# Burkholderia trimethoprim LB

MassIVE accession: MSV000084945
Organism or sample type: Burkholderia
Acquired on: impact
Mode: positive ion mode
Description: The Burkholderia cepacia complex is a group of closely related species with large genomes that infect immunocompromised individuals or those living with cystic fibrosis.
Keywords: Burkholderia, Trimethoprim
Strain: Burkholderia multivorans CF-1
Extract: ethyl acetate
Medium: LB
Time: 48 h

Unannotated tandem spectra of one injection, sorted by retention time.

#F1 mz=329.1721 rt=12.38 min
mz_values: [284.1330, 329.1715]
intensity_values: [36, 1000]

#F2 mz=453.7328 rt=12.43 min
mz_values: [92.0484, 120.0441, 121.0478, 153.1273, 162.0553, 174.0541, 209.0839, 227.0932, 272.1664, 284.1308, 290.1732, 302.1424, 320.1524]
intensity_values: [36, 1000, 68, 169, 94, 46, 54, 59, 48, 178, 110, 169, 209]

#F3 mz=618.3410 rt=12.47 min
mz_values: [120.0438, 160.0369, 312.1568, 313.1596, 328.2266, 329.1721, 329.2303, 330.1748, 330.2311, 347.1814]
intensity_values: [39, 31, 979, 188, 1000, 411, 271, 61, 37, 48]

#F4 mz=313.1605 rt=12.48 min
mz_values: [173.0846, 189.0785, 214.0854, 298.1788, 313.1604]
intensity_values: [203, 230, 208, 208, 1000]

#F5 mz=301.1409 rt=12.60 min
mz_values: [144.0807, 158.0603, 160.0767, 172.0767, 173.0841, 174.0888, 184.0763, 186.0922, 189.0791, 190.0835, 198.0917, 200.0698, 202.0870, 214.0853, 260.2012, 299.2207, 301.1410]
intensity_values: [17, 12, 14, 29, 83, 25, 16, 29, 145, 16, 16, 22, 23, 17, 31, 24, 1000]

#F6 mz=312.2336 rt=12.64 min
mz_values: [130.0650, 144.0807, 145.0870, 172.0756, 173.0844, 174.0879, 184.0755, 185.0801, 186.0911, 187.0977, 198.0912, 199.0976, 200.1065, 212.1068, 213.1133, 214.1221, 312.2343]
intensity_values: [15, 77, 20, 47, 409, 125, 98, 18, 124, 48, 90, 36, 48, 34, 15, 18, 1000]

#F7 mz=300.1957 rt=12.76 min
mz_values: [144.0827, 172.0756, 173.0831, 174.0895, 184.0749, 186.0899, 189.0775, 198.0915, 212.1083, 298.2155, 300.1952]
intensity_values: [79, 90, 206, 61, 70, 63, 55, 91, 59, 211, 1000]

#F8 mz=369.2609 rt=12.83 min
mz_values: [227.1252, 369.2610]
intensity_values: [44, 1000]

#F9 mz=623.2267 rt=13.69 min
mz_values: [167.1425, 331.9521, 393.9721, 413.9738, 455.9888, 477.9886, 540.0062, 551.2680, 558.0139, 587.2479, 623.2252]
intensity_values: [397, 91, 147, 93, 146, 204, 389, 94, 111, 165, 1000]

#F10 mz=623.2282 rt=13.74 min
mz_values: [167.1423, 269.9354, 331.9531, 351.9599, 393.9710, 413.9773, 455.9869, 475.9944, 477.9882, 540.0104, 558.0131, 605.3368, 623.2227]
intensity_values: [443, 185, 298, 319, 389, 433, 289, 336, 424, 1000, 379, 215, 939]

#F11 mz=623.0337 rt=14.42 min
mz_values: [331.9554, 393.9718, 415.9727, 455.9854, 475.9950, 477.9903, 540.0057, 558.0143, 623.0326]
intensity_values: [245, 585, 302, 345, 300, 496, 745, 381, 1000]

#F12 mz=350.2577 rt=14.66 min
mz_values: [81.0698, 112.0284, 131.0016, 149.0127, 223.0470, 231.1434, 295.1941, 296.1975, 313.2047, 313.2740, 331.2156, 350.2573]
intensity_values: [101, 280, 704, 216, 138, 109, 464, 131, 447, 151, 144, 1000]

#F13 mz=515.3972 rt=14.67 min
mz_values: [71.0860, 81.0706, 85.1018, 95.0853, 109.1006, 112.0278, 131.0011, 223.0483, 231.1427, 240.1488, 295.1940, 313.2051, 313.2725, 314.2103, 331.2160, 350.2573, 350.7590, 351.2599, 387.2426, 388.2452, 405.2552, 515.3947]
intensity_values: [35, 40, 64, 77, 38, 310, 161, 263, 459, 51, 256, 123, 46, 45, 108, 1000, 370, 112, 235, 52, 42, 351]

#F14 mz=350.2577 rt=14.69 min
mz_values: [95.0857, 112.0285, 112.9908, 131.0015, 149.0122, 223.0485, 231.1439, 239.2375, 295.1943, 296.1969, 313.2039, 313.2742, 314.2769, 331.2148, 350.2574]
intensity_values: [68, 161, 38, 385, 59, 90, 130, 130, 337, 57, 199, 173, 70, 93, 1000]

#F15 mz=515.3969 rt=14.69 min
mz_values: [71.0854, 85.1020, 95.0856, 109.1004, 112.0283, 131.0013, 223.0489, 231.1427, 240.1489, 295.1946, 296.1973, 313.2045, 313.2731, 331.2161, 350.2575, 350.7598, 351.2608, 387.2418, 388.2453, 405.2513, 515.3957]
intensity_values: [31, 54, 54, 37, 310, 150, 293, 453, 67, 223, 40, 147, 44, 57, 1000, 400, 98, 192, 35, 40, 397]

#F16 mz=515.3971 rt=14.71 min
mz_values: [71.0856, 81.0709, 85.1011, 95.0852, 109.1010, 112.0280, 131.0016, 223.0494, 231.1425, 240.1481, 295.1942, 313.2045, 313.2731, 331.2152, 350.2569, 350.7586, 351.2608, 359.2623, 387.2414, 388.2453, 405.2515, 515.3943]
intensity_values: [36, 31, 55, 50, 42, 354, 176, 262, 432, 56, 233, 160, 42, 86, 1000, 419, 88, 31, 215, 45, 37, 408]

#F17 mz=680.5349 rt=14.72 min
mz_values: [231.1430, 350.2580, 350.7599, 351.2606, 353.2659, 354.2695, 515.3954, 515.8973, 516.3981]
intensity_values: [79, 440, 179, 48, 1000, 154, 189, 125, 40]

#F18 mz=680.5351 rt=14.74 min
mz_values: [231.1429, 350.2582, 350.7597, 351.2612, 353.2661, 354.2695, 515.3958, 515.8971, 516.3978]
intensity_values: [73, 405, 178, 41, 1000, 149, 179, 120, 50]

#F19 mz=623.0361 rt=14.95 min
mz_values: [393.9717, 413.9763, 415.9739, 455.9878, 475.9945, 477.9872, 540.0026, 558.0162, 623.0306]
intensity_values: [239, 302, 160, 256, 297, 349, 594, 197, 1000]

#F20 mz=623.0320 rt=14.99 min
mz_values: [289.9436, 331.9520, 351.9628, 393.9711, 413.9769, 455.9858, 475.9926, 477.9905, 540.0061, 558.0208, 623.0330]
intensity_values: [222, 257, 211, 505, 304, 392, 253, 370, 1000, 306, 948]

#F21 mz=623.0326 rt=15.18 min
mz_values: [331.9531, 393.9725, 413.9782, 455.9881, 475.9931, 477.9894, 540.0054, 558.0198, 623.0311]
intensity_values: [253, 280, 218, 167, 309, 353, 834, 291, 1000]

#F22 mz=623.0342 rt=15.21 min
mz_values: [331.9534, 351.9601, 393.9691, 415.9747, 455.9891, 477.9872, 540.0070, 558.0174, 623.0309]
intensity_values: [238, 247, 425, 265, 231, 384, 742, 343, 1000]

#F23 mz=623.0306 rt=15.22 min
mz_values: [331.9542, 351.9583, 393.9683, 413.9807, 455.9910, 475.9945, 477.9908, 540.0039, 558.0142, 623.0321]
intensity_values: [204, 164, 381, 216, 256, 341, 402, 659, 253, 1000]

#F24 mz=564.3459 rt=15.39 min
mz_values: [123.1159, 173.0833, 184.0762, 282.1845, 283.1884, 284.2008, 285.2040, 368.3537, 564.3466]
intensity_values: [36, 55, 31, 1000, 211, 437, 92, 54, 90]

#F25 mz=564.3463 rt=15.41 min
mz_values: [173.0825, 282.1848, 283.1877, 284.2002, 285.2036, 311.2965, 368.3532, 564.3453]
intensity_values: [43, 1000, 168, 630, 82, 41, 46, 107]

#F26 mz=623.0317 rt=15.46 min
mz_values: [179.1441, 331.9545, 351.9603, 393.9722, 413.9760, 455.9890, 475.9944, 477.9915, 540.0057, 558.0164, 623.0317]
intensity_values: [212, 251, 293, 355, 295, 426, 303, 392, 767, 362, 1000]

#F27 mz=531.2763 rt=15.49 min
mz_values: [119.0855, 120.0891, 133.0645, 197.0815, 263.1289]
intensity_values: [1000, 109, 141, 55, 61]

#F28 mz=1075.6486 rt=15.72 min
mz_values: [167.1428, 505.3285, 506.3327, 549.3182, 550.3220, 551.3256, 809.4737, 809.9767]
intensity_values: [32, 263, 91, 1000, 323, 57, 31, 44]

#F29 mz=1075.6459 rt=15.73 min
mz_values: [505.3282, 506.3319, 549.3182, 550.3209, 551.3249, 809.4738, 809.9740]
intensity_values: [235, 73, 1000, 308, 56, 32, 33]

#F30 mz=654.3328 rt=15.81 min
mz_values: [147.1170, 239.0478, 295.1099, 337.0241, 338.0276, 393.0868, 394.0895, 469.1178, 525.1801, 526.1852, 581.2446, 582.2468, 637.3044, 638.3081, 639.3128]
intensity_values: [148, 61, 42, 292, 34, 356, 78, 40, 235, 66, 425, 146, 1000, 365, 87]

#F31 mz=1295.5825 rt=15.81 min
mz_values: [637.3054, 638.3106, 659.2874, 660.2900, 661.2966, 974.9470, 975.4522, 977.4338, 977.9366, 978.4387, 1292.5742, 1293.0797, 1293.5865, 1295.5833]
intensity_values: [114, 57, 1000, 343, 69, 52, 38, 109, 124, 78, 57, 144, 154, 451]

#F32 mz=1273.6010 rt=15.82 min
mz_values: [581.2432, 582.2478, 637.3057, 638.3090, 639.3116, 1273.6021]
intensity_values: [141, 40, 1000, 344, 64, 477]

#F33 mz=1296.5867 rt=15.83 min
mz_values: [637.3062, 638.3102, 659.2874, 660.2917, 661.2952, 975.4556, 977.4343, 977.9367, 978.4401, 978.9396, 1293.0815, 1293.5944, 1294.0934, 1294.5951, 1296.5869]
intensity_values: [78, 33, 1000, 361, 77, 32, 138, 155, 89, 32, 63, 77, 67, 51, 426]

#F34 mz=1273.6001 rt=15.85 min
mz_values: [581.2441, 582.2459, 637.3057, 638.3087, 639.3113, 1273.5994]
intensity_values: [143, 41, 1000, 323, 67, 624]

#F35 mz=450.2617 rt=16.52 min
mz_values: [171.0666, 184.0730, 226.0843, 227.0865, 241.1080, 242.1155, 269.1018, 450.2612]
intensity_values: [23, 49, 157, 34, 25, 50, 47, 1000]

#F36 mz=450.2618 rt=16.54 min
mz_values: [184.0728, 226.0839, 242.1133, 269.1035, 450.2613]
intensity_values: [53, 136, 41, 42, 1000]

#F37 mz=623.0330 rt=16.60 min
mz_values: [331.9516, 393.9705, 413.9747, 415.9710, 455.9856, 475.9946, 477.9904, 540.0073, 558.0182, 623.0327]
intensity_values: [320, 405, 213, 246, 264, 307, 443, 828, 275, 1000]

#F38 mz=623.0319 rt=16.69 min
mz_values: [351.9594, 393.9710, 413.9769, 455.9859, 477.9930, 540.0064, 558.0152, 623.0317]
intensity_values: [236, 463, 247, 287, 401, 779, 233, 1000]

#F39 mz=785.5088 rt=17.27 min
mz_values: [169.0481, 195.0032, 267.1938, 315.1047, 316.1082, 333.1177, 413.2484, 493.3861, 494.3904, 559.3121, 639.4440, 785.5021]
intensity_values: [39, 151, 69, 381, 63, 38, 38, 194, 59, 65, 72, 1000]

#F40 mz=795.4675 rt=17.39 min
mz_values: [300.1954, 301.1988, 795.4661]
intensity_values: [1000, 199, 206]

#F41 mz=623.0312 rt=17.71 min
mz_values: [331.9542, 393.9678, 475.9930, 477.9929, 540.0078, 623.0317]
intensity_values: [358, 361, 288, 324, 858, 1000]

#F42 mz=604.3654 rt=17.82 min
mz_values: [172.0733, 173.0838, 200.0695, 284.2012, 285.2043]
intensity_values: [55, 110, 93, 1000, 222]

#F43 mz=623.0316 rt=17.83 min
mz_values: [269.9361, 393.9691, 475.9930, 477.9899, 540.0093, 623.0297]
intensity_values: [254, 368, 306, 306, 664, 1000]

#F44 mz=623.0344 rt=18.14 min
mz_values: [223.0521, 279.1165, 393.9707, 455.9907, 475.9934, 477.9866, 540.0056, 558.0147, 565.2473, 621.3124, 623.0301]
intensity_values: [1000, 381, 330, 232, 306, 303, 627, 298, 214, 546, 897]

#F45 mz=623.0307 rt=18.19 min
mz_values: [215.1427, 223.0515, 224.0549, 241.0625, 243.1735, 271.2051, 272.2087, 279.1146, 280.1175, 335.1773, 453.1222, 454.1228, 509.1863, 540.0072, 565.2473, 566.2482, 621.3109, 623.0338]
intensity_values: [206, 871, 110, 122, 87, 300, 82, 800, 124, 213, 341, 115, 492, 122, 214, 98, 1000, 420]

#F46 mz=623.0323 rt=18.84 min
mz_values: [331.9546, 393.9724, 477.9896, 540.0090, 623.0318]
intensity_values: [377, 403, 445, 870, 1000]

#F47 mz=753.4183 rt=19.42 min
mz_values: [101.0707, 119.0855, 164.0077, 753.4178]
intensity_values: [70, 96, 40, 1000]

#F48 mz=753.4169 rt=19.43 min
mz_values: [101.0708, 119.0857, 120.0893, 753.4166]
intensity_values: [299, 102, 47, 1000]

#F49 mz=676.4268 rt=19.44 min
mz_values: [119.0852, 419.1841, 676.4253]
intensity_values: [20, 31, 1000]

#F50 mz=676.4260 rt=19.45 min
mz_values: [119.0846, 676.4254]
intensity_values: [18, 1000]

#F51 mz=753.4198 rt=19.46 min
mz_values: [101.0707, 119.0853, 753.4177]
intensity_values: [1000, 46, 363]

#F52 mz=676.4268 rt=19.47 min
mz_values: [419.1779, 676.4252]
intensity_values: [32, 1000]

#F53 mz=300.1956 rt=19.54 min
mz_values: [130.0652, 144.0816, 158.0618, 172.0754, 173.0828, 184.0738, 186.0898, 198.0917, 212.1055, 298.2169, 300.1958]
intensity_values: [61, 55, 59, 156, 218, 70, 64, 128, 46, 82, 1000]

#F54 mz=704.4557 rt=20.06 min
mz_values: [563.5034, 704.4580]
intensity_values: [100, 1000]

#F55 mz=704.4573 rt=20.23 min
mz_values: [563.4995, 704.4567]
intensity_values: [52, 1000]

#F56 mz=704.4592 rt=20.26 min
mz_values: [119.0852, 704.4559]
intensity_values: [26, 1000]

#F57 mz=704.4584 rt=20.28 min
mz_values: [119.0845, 563.5043, 704.4556]
intensity_values: [30, 38, 1000]

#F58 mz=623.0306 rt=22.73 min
mz_values: [289.9435, 331.9552, 393.9739, 413.9731, 415.9711, 455.9871, 475.9938, 477.9901, 540.0063, 558.0142, 623.0306]
intensity_values: [192, 258, 282, 284, 165, 311, 398, 363, 691, 280, 1000]

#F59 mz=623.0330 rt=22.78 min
mz_values: [393.9701, 413.9790, 455.9895, 475.9935, 477.9907, 540.0060, 558.0147, 623.0317]
intensity_values: [360, 299, 282, 294, 322, 755, 265, 1000]

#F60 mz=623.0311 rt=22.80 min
mz_values: [289.9416, 351.9605, 393.9721, 413.9770, 415.9731, 455.9891, 475.9941, 477.9895, 540.0065, 623.0321]
intensity_values: [224, 209, 353, 266, 318, 348, 354, 719, 847, 1000]
